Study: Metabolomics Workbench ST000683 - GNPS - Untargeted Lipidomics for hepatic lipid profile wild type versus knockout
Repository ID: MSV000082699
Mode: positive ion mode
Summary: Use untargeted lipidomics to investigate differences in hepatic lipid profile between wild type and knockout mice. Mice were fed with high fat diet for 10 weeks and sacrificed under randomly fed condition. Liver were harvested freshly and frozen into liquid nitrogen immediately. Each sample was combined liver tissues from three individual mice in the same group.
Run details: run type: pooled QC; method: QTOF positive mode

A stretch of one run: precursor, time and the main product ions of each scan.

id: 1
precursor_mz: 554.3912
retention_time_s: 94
mz: [104.107, 184.073, 478.329, 496.339, 554.394]
rel_int: [3, 13, 9, 100, 13]

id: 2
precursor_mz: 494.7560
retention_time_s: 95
mz: [104.110, 125.004, 136.933, 184.072, 314.279, 431.166, 431.183, 432.171, 432.209, 435.161, 435.196, 459.348, 463.766, 464.260, 464.285, 473.259, 473.274, 477.303, 478.314, 479.337, 479.355]
rel_int: [20, 3, 10, 65, 21, 18, 100, 28, 31, 12, 12, 25, 25, 44, 6, 19, 38, 51, 71, 19, 19]

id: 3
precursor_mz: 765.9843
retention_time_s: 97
mz: [104.107, 459.248, 460.252, 518.320, 519.323, 765.987]
rel_int: [3, 25, 3, 100, 14, 20]

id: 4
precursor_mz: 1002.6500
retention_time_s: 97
mz: [104.106, 184.074, 459.245, 478.333, 496.337, 497.337, 510.350, 518.318, 519.331, 599.432, 616.174, 617.180, 674.221, 754.985, 991.675, 992.678, 1002.658]
rel_int: [1, 1, 1, 1, 10, 2, 1, 6, 1, 1, 16, 1, 3, 1, 30, 8, 100]

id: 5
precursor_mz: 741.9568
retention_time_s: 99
mz: [104.106, 184.072, 478.329, 496.340, 497.339, 515.312, 515.813, 638.161, 741.958]
rel_int: [3, 6, 7, 100, 10, 7, 2, 3, 31]

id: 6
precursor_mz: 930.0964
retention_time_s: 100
mz: [104.108, 459.244, 476.270, 477.273, 496.340, 518.321, 519.322, 616.174, 617.172, 618.184, 675.224, 676.243, 757.387, 757.429, 765.983, 766.484, 868.510, 870.549, 910.541, 924.529, 924.580, 930.100]
rel_int: [4, 12, 4, 4, 3, 65, 7, 3, 8, 12, 4, 5, 2, 2, 100, 48, 3, 6, 2, 3, 3, 72]

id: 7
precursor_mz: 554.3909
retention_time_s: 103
mz: [104.108, 184.073, 478.329, 496.340, 554.393]
rel_int: [3, 12, 8, 100, 14]

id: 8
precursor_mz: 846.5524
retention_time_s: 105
mz: [314.342, 459.246, 518.322, 846.552]
rel_int: [4, 7, 100, 19]

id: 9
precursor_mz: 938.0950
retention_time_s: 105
mz: [104.108, 459.254, 476.281, 496.335, 518.295, 518.325, 519.309, 522.337, 522.365, 523.349, 524.352, 534.309, 544.342, 560.301, 638.156, 773.929, 774.417, 774.475, 878.483, 878.514, 926.485, 938.092]
rel_int: [15, 27, 8, 16, 10, 100, 23, 10, 20, 17, 11, 8, 21, 9, 9, 17, 8, 13, 16, 16, 8, 86]

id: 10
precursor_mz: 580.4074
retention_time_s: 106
mz: [184.074, 504.343, 522.355, 580.407]
rel_int: [12, 7, 100, 17]

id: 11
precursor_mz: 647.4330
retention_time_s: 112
mz: [343.194, 367.200]
rel_int: [100, 2]

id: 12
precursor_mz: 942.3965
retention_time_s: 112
mz: [521.142, 594.169, 638.155, 656.166, 942.396]
rel_int: [3, 5, 59, 3, 100]

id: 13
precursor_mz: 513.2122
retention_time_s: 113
mz: [184.075, 185.078, 186.080, 250.984, 393.186, 457.152, 482.797, 496.385, 513.213]
rel_int: [5, 4, 4, 5, 4, 100, 2, 2, 48]

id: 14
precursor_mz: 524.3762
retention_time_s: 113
mz: [104.107, 105.111, 125.000, 184.073, 185.076, 186.077, 463.218, 506.352, 522.693]
rel_int: [23, 9, 6, 100, 39, 26, 89, 66, 7]

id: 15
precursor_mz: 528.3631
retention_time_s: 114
mz: [104.108, 133.085, 161.018, 327.199, 328.208, 329.206, 339.291, 425.263, 469.287, 487.204, 511.407, 528.365]
rel_int: [4, 1, 1, 1, 2, 3, 2, 2, 33, 5, 1, 100]

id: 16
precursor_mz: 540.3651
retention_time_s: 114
mz: [59.063, 104.108, 184.072, 313.271, 339.285, 457.207, 458.206, 473.262, 479.204, 480.817, 482.361, 522.350, 522.374, 523.399, 523.426, 538.644, 540.364]
rel_int: [1, 5, 9, 1, 1, 1, 1, 3, 1, 1, 45, 2, 2, 2, 2, 2, 100]

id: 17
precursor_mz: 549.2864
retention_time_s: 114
mz: [59.063, 86.098, 104.107, 119.085, 120.087, 162.959, 184.074, 185.077, 408.310, 435.165, 437.193, 489.239, 490.243, 531.358, 532.277, 547.572]
rel_int: [17, 4, 15, 7, 3, 3, 100, 26, 5, 5, 8, 10, 64, 28, 37, 3]

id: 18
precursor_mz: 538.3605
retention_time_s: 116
mz: [59.064, 133.083, 184.074, 282.275, 283.050, 339.288, 397.295, 397.317, 441.175, 462.299, 465.167, 478.183, 478.214, 478.333, 480.327, 485.261, 497.185, 521.150, 521.174, 521.200, 538.360]
rel_int: [7, 2, 11, 3, 2, 11, 12, 2, 2, 5, 2, 10, 3, 2, 66, 2, 11, 5, 5, 4, 100]

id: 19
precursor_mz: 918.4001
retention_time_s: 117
mz: [510.354, 521.140, 594.166, 638.157, 656.167, 918.398]
rel_int: [2, 3, 8, 68, 4, 100]

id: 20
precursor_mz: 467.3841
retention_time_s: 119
mz: [59.062, 325.206, 347.189, 369.199, 407.221, 467.382]
rel_int: [22, 3, 2, 1, 1, 100]

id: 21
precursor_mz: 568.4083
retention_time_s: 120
mz: [184.073, 492.343, 510.355, 568.409]
rel_int: [11, 7, 100, 16]

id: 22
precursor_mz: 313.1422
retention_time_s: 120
mz: [57.070, 59.063, 91.055, 142.090, 149.023, 149.078, 170.123, 205.085, 212.089, 212.142, 239.075, 253.215, 268.266, 278.218, 295.252, 296.193, 296.258, 313.144]
rel_int: [2, 3, 82, 5, 100, 2, 5, 21, 2, 3, 5, 3, 3, 6, 5, 11, 2, 53]

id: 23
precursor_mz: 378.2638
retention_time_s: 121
mz: [83.087, 100.113, 129.023, 151.107, 201.111, 207.066, 243.221, 256.969, 257.965, 291.179, 295.176, 295.206, 319.196, 320.211, 336.199, 337.211, 343.175, 343.222, 343.279, 361.306, 378.262]
rel_int: [10, 39, 3, 3, 3, 4, 2, 3, 7, 2, 5, 9, 100, 3, 3, 3, 3, 5, 7, 3, 45]

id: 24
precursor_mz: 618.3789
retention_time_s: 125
mz: [88.076, 88.113, 531.272, 559.168, 618.377]
rel_int: [1, 25, 2, 3, 100]

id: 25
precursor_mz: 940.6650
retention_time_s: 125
mz: [438.390, 452.391, 473.264, 530.348, 532.288, 532.333, 532.376, 533.283, 548.301, 554.250, 589.324, 616.155, 660.150, 879.426, 880.521, 940.671]
rel_int: [3, 2, 10, 3, 5, 100, 4, 8, 5, 7, 11, 3, 3, 3, 2, 47]

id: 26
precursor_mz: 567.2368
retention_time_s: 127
mz: [59.063, 447.285, 507.232, 507.260, 509.368, 525.239, 526.221, 567.237]
rel_int: [12, 3, 3, 1, 1, 3, 3, 100]

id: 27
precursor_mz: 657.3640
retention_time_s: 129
mz: [127.098, 127.122, 351.228, 379.255, 516.366, 557.164, 597.298, 616.177, 657.369]
rel_int: [31, 3, 5, 4, 2, 7, 4, 100, 70]

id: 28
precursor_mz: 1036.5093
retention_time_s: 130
mz: [119.086, 307.116, 397.202, 411.180, 531.275, 548.301, 1036.509]
rel_int: [3, 3, 5, 3, 100, 45, 48]

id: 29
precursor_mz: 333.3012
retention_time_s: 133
mz: [59.064, 84.079, 149.059, 151.094, 165.121, 166.128, 186.127, 190.139, 208.178, 213.061, 250.096, 250.193, 250.218, 255.069, 273.074, 273.090, 274.248, 291.155, 291.239, 292.324, 315.018, 333.301]
rel_int: [5, 6, 14, 5, 6, 6, 24, 6, 24, 29, 28, 7, 7, 11, 7, 11, 11, 15, 8, 19, 4, 100]

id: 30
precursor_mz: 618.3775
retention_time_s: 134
mz: [88.113, 130.098, 477.355, 500.171, 531.274, 558.165, 558.186, 558.441, 559.168, 618.377]
rel_int: [15, 1, 1, 1, 1, 2, 1, 6, 14, 100]
